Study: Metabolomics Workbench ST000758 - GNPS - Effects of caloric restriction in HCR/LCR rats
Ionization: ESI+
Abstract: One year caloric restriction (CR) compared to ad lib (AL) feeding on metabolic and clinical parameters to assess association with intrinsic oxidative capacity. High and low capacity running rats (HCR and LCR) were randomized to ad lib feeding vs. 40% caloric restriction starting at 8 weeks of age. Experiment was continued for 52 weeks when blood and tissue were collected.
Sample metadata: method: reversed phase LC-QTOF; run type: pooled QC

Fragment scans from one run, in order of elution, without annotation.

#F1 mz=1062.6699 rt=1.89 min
104.106	28
184.077	13
502.315	5
502.343	5
516.358	16
522.355	111
523.346	21
523.368	5
532.325	5
532.353	21
544.338	61
544.363	5
545.335	16
546.347	16
560.293	5
560.317	5
572.349	11
722.407	19
758.379	45
769.484	13
782.014	19
782.399	76
782.572	26
922.480	28
942.615	97
943.619	21
982.061	15
1062.673	999

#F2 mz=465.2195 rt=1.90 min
119.087	152
131.084	75
145.097	25
165.048	21
167.059	66
193.099	34
194.116	26
195.118	23
197.070	134
208.124	62
209.134	20
220.123	361
223.147	105
225.066	86
234.147	25
235.148	999
237.162	285
259.011	40
281.108	158
295.126	30
299.119	95
313.134	65
313.150	23
331.147	568
344.202	30
345.189	35
405.201	47
465.218	299

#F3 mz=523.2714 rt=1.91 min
86.097	39
104.108	233
105.111	49
125.000	55
184.073	999
185.076	272
258.110	23
340.292	56
505.346	536
521.683	36
523.264	50

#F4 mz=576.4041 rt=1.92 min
104.107	39
184.074	118
393.084	31
433.152	27
449.149	43
457.284	33
473.259	27
496.419	20
502.331	50
516.361	231
520.338	627
559.268	16
576.404	999

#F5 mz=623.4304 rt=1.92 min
184.072	202
185.077	39
343.194	999
361.201	38
522.357	110

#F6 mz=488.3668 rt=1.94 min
86.098	22
104.111	20
119.087	12
131.009	20
219.059	10
220.064	32
305.308	25
354.126	13
359.201	20
369.206	27
385.272	41
391.342	14
415.209	11
415.226	31
429.298	475
471.208	31
471.267	23
471.335	31
488.368	999

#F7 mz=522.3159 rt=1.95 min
86.097	40
104.108	237
124.999	48
184.073	999
258.109	28
339.291	53
445.276	21
504.345	431
520.677	30

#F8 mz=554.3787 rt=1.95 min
89.060	12
104.106	46
161.019	19
184.074	77
223.068	26
266.999	16
281.043	13
281.058	25
355.056	19
355.073	46
365.303	36
371.103	126
371.313	10
429.084	21
451.278	70
457.145	155
478.329	44
494.333	39
495.302	473
495.353	11
496.341	244
496.373	11
502.756	11
504.342	23
513.214	31
513.253	23
530.365	23
537.164	12
554.380	999

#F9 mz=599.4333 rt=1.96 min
163.111	32
184.073	23
219.176	52
319.195	999
337.205	276
346.186	22
364.187	65
435.186	22
470.227	81
512.361	129
526.295	104
582.362	27
599.432	747

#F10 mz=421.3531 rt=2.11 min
89.059	50
133.083	236
151.092	44
155.009	133
177.109	71
239.150	999
240.998	180
257.001	171
275.032	30
300.988	62
326.045	64
386.347	175

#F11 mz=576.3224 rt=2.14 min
88.113	382
119.084	72
133.065	13
263.127	28
307.114	8
397.200	24
411.181	11
433.150	8
531.275	183
576.323	999

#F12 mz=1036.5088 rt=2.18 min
119.085	35
397.201	59
411.179	31
531.274	999
547.268	24
548.300	455
1036.510	237

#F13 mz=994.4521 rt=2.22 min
321.030	24
377.092	193
433.152	683
489.215	999
506.242	318
865.303	249
921.360	125
977.423	201
994.454	492

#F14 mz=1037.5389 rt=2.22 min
119.086	46
263.128	20
397.202	57
398.204	40
411.181	32
412.182	20
524.372	39
531.273	693
532.277	999
548.298	299
549.304	474

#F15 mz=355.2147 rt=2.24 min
295.194	999
313.204	469
331.214	42

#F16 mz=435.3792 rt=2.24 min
59.062	239
80.054	18
147.018	24
165.023	9
165.032	39
224.051	40
229.006	30
244.995	31
271.199	44
273.209	17
277.125	45
282.166	34
303.237	23
321.020	36
323.033	36
323.229	120
325.251	24
337.182	12
375.278	52
377.204	39
379.096	143
400.326	40
417.335	41
435.379	999

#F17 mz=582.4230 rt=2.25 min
184.072	348
506.355	37
524.370	999
582.421	112

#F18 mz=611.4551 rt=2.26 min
184.072	193
295.194	996
313.204	458
331.214	49
348.199	20
355.214	102
356.078	27
373.223	30
524.372	580
551.434	999
569.449	162
594.352	26
594.495	25
611.458	243

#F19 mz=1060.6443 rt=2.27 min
471.306	48
524.371	21
529.375	35
530.378	999
546.355	21
804.561	27
1060.646	280

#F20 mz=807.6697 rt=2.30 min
104.108	86
133.086	30
184.073	110
295.197	223
313.207	295
341.295	36
355.284	55
448.266	55
545.343	45
546.348	217
546.377	116
547.346	121
551.437	999
569.432	46
569.457	62
650.428	66
687.316	34
747.365	53
747.466	79
749.477	141
771.523	72
789.497	70
789.526	27
789.556	140
807.677	664

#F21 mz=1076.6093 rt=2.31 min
487.279	67
546.352	999
818.563	24
819.560	90
820.568	114
1076.622	345

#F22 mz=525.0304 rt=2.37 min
86.098	67
104.108	277
105.111	57
125.000	104
166.063	30
184.074	999
185.077	258
258.110	42
341.306	52
342.309	68
448.290	26
506.361	199
507.364	458

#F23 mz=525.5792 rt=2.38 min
60.084	26
86.098	73
87.101	25
104.108	283
105.111	132
125.000	121
166.063	41
184.073	853
185.076	490
258.110	60
259.113	30
341.305	44
342.309	154
448.289	69
507.363	999
523.694	117

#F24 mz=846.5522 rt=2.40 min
104.107	7
184.074	107
478.317	6
487.285	15
524.367	15
546.350	25
547.360	22
562.324	6
563.325	9
564.323	6
650.397	7
660.420	9
784.554	16
792.514	212
810.527	86
816.024	5
816.513	53
828.536	238
846.545	999

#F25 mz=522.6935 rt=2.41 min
104.107	252
104.121	43
125.002	92
166.064	43
184.072	999
256.095	94
376.235	49
504.328	241
504.358	214
505.340	57

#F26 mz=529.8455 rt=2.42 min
104.102	157
104.110	95
186.074	101
341.295	71
427.280	159
470.297	249
470.315	249
471.298	999
471.331	375
509.385	779
511.375	347
529.849	441

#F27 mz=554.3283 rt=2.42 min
147.021	44
241.073	38
320.015	33
321.032	217
347.075	26
355.069	41
377.094	953
433.151	317
481.129	68
496.339	69
537.194	999
546.359	22
554.327	105

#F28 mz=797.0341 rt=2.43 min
104.108	57
184.073	59
487.279	176
506.359	95
524.372	723
546.352	999
794.471	35
797.038	963

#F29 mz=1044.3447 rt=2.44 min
524.363	999
524.384	533
563.331	207

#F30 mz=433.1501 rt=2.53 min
57.072	8
119.089	41
147.119	45
165.036	9
184.070	14
193.043	19
205.042	20
215.145	28
223.055	68
223.066	10
227.087	16
243.176	27
245.002	16
271.211	67
279.117	97
321.030	67
321.048	12
335.178	118
335.194	25
377.096	287
416.219	71
433.156	999

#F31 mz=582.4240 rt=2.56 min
104.109	20
184.074	64
506.365	45
524.371	999
582.421	115

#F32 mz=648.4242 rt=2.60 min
184.072	190
349.242	5
382.169	7
532.310	9
588.333	28
646.346	12
648.423	999

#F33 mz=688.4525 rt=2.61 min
147.113	18
184.071	151
239.051	16
337.022	108
393.087	190
397.226	26
413.048	26
415.241	15
467.370	16
469.118	169
483.357	12
525.177	353
540.303	13
579.368	15
581.239	525
582.257	41
587.563	14
628.331	66
637.303	376
653.446	52
653.477	24
658.334	15
658.789	19
667.288	20
670.377	20
671.302	20
688.450	999

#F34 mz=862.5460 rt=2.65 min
184.074	151
543.338	6
543.843	30
544.345	20
581.236	8
618.398	7
634.405	57
637.296	26
638.309	15
654.321	9
659.285	10
712.448	17
726.456	18
802.298	25
803.480	7
808.534	7
812.513	11
812.544	30
822.910	15
826.536	229
830.520	12
830.552	41
830.589	8
832.394	9
844.464	9
844.544	311
862.554	999

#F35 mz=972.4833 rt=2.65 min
525.180	31
581.243	193
637.304	999
638.312	73
654.331	375
655.335	22
972.482	187

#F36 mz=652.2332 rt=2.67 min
184.074	209
185.077	33
305.088	25
496.344	32
579.229	46
634.408	24
635.288	999
637.287	24
637.321	30
644.320	67

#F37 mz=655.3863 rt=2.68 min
337.025	44
338.029	26
393.087	47
394.091	42
469.118	22
470.122	33
525.180	80
526.183	136
581.243	178
582.245	356
636.262	28
637.305	115
638.307	999
639.327	29
639.367	23
639.962	53

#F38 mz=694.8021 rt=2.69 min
59.063	98
184.074	43
525.179	91
579.536	288
581.238	380
637.305	999
638.318	31
654.338	35
656.279	191
656.783	46
665.283	130
676.431	91
684.095	24
686.288	252
686.807	53
692.572	27
694.802	855

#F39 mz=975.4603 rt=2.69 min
581.242	167
582.252	96
583.255	24
637.305	999
638.308	597
639.312	168
640.316	101
641.321	34
654.330	170
655.336	101
656.337	48
657.343	24
659.287	741
660.287	357
966.946	52
975.462	906

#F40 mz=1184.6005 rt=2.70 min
119.086	26
397.200	52
411.182	24
531.274	999
548.300	129
637.302	78
654.327	30
1184.596	449
